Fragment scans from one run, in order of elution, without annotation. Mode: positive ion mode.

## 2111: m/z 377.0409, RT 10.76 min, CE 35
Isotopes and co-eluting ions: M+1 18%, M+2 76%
picco 308.970 int. 100; picco 307.975 int. 29

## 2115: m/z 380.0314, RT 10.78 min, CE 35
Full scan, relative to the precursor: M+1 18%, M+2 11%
picco 311.932 int. 100

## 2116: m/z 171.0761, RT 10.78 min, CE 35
picco 89.126 int. 100; picco 153.057 int. 33; picco 72.099 int. 15; picco 130.105 int. 6; picco 139.128 int. 5; picco 154.073 int. 4; picco 143.096 int. 3

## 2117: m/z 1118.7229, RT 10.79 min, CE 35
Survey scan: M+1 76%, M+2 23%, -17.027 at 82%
picco 889.674 int. 100

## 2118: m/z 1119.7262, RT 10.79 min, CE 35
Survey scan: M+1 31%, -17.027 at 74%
picco 1101.407 int. 100; picco 1073.839 int. 56; picco 719.681 int. 30; picco 986.663 int. 12

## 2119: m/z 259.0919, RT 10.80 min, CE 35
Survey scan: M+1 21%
picco 185.058 int. 100; picco 218.096 int. 75; picco 241.204 int. 25; picco 235.874 int. 15; picco 203.162 int. 15; picco 148.014 int. 9; picco 199.040 int. 8; picco 222.984 int. 8; picco 232.175 int. 8; picco 231.193 int. 6; picco 175.056 int. 6; picco 169.162 int. 4; picco 200.218 int. 3; picco 133.070 int. 3; picco 210.853 int. 3; picco 130.876 int. 3

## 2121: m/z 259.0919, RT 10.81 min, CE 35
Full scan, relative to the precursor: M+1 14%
picco 130.077 int. 100

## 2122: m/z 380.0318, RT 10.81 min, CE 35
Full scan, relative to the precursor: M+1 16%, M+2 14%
picco 311.948 int. 100

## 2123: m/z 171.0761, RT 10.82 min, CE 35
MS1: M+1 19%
picco 89.102 int. 100; picco 153.053 int. 41; picco 72.102 int. 13; picco 139.130 int. 13; picco 130.037 int. 6; picco 135.114 int. 4; picco 143.056 int. 4; picco 154.040 int. 3

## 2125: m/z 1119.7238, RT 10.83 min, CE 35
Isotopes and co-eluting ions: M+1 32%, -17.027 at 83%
picco 924.132 int. 100

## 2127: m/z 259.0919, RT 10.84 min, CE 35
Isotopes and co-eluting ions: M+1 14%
picco 130.087 int. 100

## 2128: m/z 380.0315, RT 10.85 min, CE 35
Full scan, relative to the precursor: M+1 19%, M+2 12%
picco 311.901 int. 100

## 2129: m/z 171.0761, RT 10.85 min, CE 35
picco 153.085 int. 100; picco 139.033 int. 31; picco 125.082 int. 14; picco 135.156 int. 12; picco 130.151 int. 10; picco 154.065 int. 8; picco 150.008 int. 5; picco 111.103 int. 4; picco 112.061 int. 3

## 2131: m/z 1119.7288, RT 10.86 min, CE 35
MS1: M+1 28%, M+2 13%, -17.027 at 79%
picco 876.832 int. 100; picco 948.756 int. 86

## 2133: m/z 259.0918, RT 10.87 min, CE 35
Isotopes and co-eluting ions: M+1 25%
picco 130.090 int. 100

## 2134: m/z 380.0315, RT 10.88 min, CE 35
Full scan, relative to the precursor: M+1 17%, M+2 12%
picco 311.922 int. 100

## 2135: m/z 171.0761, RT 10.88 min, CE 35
picco 89.111 int. 100; picco 153.086 int. 48; picco 139.084 int. 18; picco 130.139 int. 6

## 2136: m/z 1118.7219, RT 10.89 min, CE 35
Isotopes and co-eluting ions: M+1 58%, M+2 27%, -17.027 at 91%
picco 681.706 int. 100

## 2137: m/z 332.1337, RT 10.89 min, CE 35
picco 314.131 int. 100; picco 170.078 int. 8; picco 152.123 int. 7

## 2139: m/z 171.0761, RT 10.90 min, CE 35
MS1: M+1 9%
picco 89.093 int. 100; picco 153.084 int. 45; picco 139.060 int. 15; picco 72.042 int. 12; picco 130.121 int. 4

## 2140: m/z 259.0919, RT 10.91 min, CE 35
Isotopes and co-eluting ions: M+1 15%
picco 185.010 int. 100; picco 217.994 int. 98; picco 241.298 int. 47; picco 131.007 int. 33; picco 231.004 int. 26; picco 213.117 int. 23; picco 232.804 int. 18; picco 242.063 int. 12; picco 217.226 int. 12; picco 238.242 int. 9; picco 215.094 int. 5; picco 202.887 int. 5; picco 223.234 int. 5; picco 214.015 int. 4; picco 199.042 int. 4

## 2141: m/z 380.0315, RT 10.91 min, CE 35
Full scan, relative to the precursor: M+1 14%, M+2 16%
picco 311.937 int. 100

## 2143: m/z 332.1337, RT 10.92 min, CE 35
picco 314.122 int. 100; picco 170.169 int. 8; picco 152.078 int. 7

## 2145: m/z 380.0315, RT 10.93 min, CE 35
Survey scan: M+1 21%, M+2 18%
picco 311.931 int. 100

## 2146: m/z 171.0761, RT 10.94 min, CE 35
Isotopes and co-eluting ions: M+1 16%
picco 89.087 int. 100; picco 153.146 int. 49; picco 139.033 int. 16; picco 72.042 int. 14; picco 130.137 int. 5; picco 125.077 int. 4; picco 154.134 int. 4

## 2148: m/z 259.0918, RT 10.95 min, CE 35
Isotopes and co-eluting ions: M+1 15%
picco 130.099 int. 100

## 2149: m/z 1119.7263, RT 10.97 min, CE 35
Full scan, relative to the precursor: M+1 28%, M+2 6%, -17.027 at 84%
picco 834.282 int. 100

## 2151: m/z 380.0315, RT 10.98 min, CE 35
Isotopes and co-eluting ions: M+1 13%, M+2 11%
picco 311.937 int. 100

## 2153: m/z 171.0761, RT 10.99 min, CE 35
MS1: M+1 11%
picco 89.117 int. 100; picco 153.087 int. 45; picco 72.041 int. 12; picco 139.021 int. 10; picco 130.093 int. 5; picco 154.092 int. 4

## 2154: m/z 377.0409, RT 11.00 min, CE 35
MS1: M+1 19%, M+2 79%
picco 309.032 int. 100; picco 308.146 int. 39

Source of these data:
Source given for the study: Brassica oleracea var. capitata
MS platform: LTQ-FT (Thermo Fisher Scientific)
Run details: organism: Brassica oleracea var. capitata; tissue: leaf; cultivar: Hatukoi
Title: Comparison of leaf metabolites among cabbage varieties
